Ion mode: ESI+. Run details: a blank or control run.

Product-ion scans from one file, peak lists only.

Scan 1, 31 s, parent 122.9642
[
122.9641; 999
]

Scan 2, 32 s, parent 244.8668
[
244.8666; 999
]

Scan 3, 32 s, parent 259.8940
[
257.8983; 120,
259.8937; 999
]

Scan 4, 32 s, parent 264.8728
[
262.8772; 150,
264.8726; 999
]

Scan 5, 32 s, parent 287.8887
[
285.8932; 128,
287.8885; 999
]

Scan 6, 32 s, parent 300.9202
[
298.9248; 120,
300.9200; 999
]

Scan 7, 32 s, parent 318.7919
[
316.7968; 172,
318.7917; 999
]

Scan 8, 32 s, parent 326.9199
[
326.9196; 999
]

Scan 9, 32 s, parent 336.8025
[
334.8070; 188,
336.8022; 999
]

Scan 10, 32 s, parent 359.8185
[
357.8238; 185,
359.8184; 999
]

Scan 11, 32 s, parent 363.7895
[
361.7938; 214,
363.7892; 999
]

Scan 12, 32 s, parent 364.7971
[
362.8029; 184,
364.7972; 999
]

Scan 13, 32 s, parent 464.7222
[
462.7268; 275,
464.7220; 999
]

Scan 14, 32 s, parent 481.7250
[
479.7289; 147,
481.7245; 999
]

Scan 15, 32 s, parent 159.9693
[
157.9738; 61,
159.9691; 999
]

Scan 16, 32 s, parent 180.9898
[
180.9897; 999
]

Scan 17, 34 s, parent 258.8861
[
256.8906; 89,
258.8859; 999
]

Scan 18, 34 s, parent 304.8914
[
302.8961; 127,
304.8911; 999
]

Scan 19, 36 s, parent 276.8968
[
274.9015; 133,
276.8969; 999
]

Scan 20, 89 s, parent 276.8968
[
274.9018; 141,
276.8972; 999
]

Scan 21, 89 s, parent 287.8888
[
285.8940; 119,
287.8893; 999
]

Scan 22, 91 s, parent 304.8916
[
302.8962; 136,
304.8915; 999
]

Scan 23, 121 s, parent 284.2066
[
284.2067; 999
]

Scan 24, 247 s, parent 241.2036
[
241.2037; 999
]

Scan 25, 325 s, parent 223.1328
[
223.1329; 999
]

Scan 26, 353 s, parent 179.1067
[
177.1121; 36,
179.1066; 999
]

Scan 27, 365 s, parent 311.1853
[
311.1852; 999
]

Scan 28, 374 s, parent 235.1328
[
235.1330; 999
]

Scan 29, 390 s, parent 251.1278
[
251.1280; 999
]

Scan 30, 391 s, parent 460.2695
[
460.2697; 999
]

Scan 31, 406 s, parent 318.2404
[
66.0233; 23,
96.9420; 43,
245.7633; 26,
299.3068; 28,
303.8728; 27,
318.2403; 999
]

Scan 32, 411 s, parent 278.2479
[
278.2477; 999
]

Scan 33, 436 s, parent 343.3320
[
343.3320; 999
]

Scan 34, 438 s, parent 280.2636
[
280.2635; 999
]

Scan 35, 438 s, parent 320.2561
[
320.2560; 999
]

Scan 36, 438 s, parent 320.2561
[
96.9447; 37,
116.0445; 21,
125.0324; 20,
150.8703; 26,
320.2558; 999
]

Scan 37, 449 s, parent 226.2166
[
226.2166; 999
]

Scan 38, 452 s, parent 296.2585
[
296.2583; 999
]

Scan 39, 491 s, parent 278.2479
[
278.2480; 999
]

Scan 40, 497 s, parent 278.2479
[
278.2480; 999
]
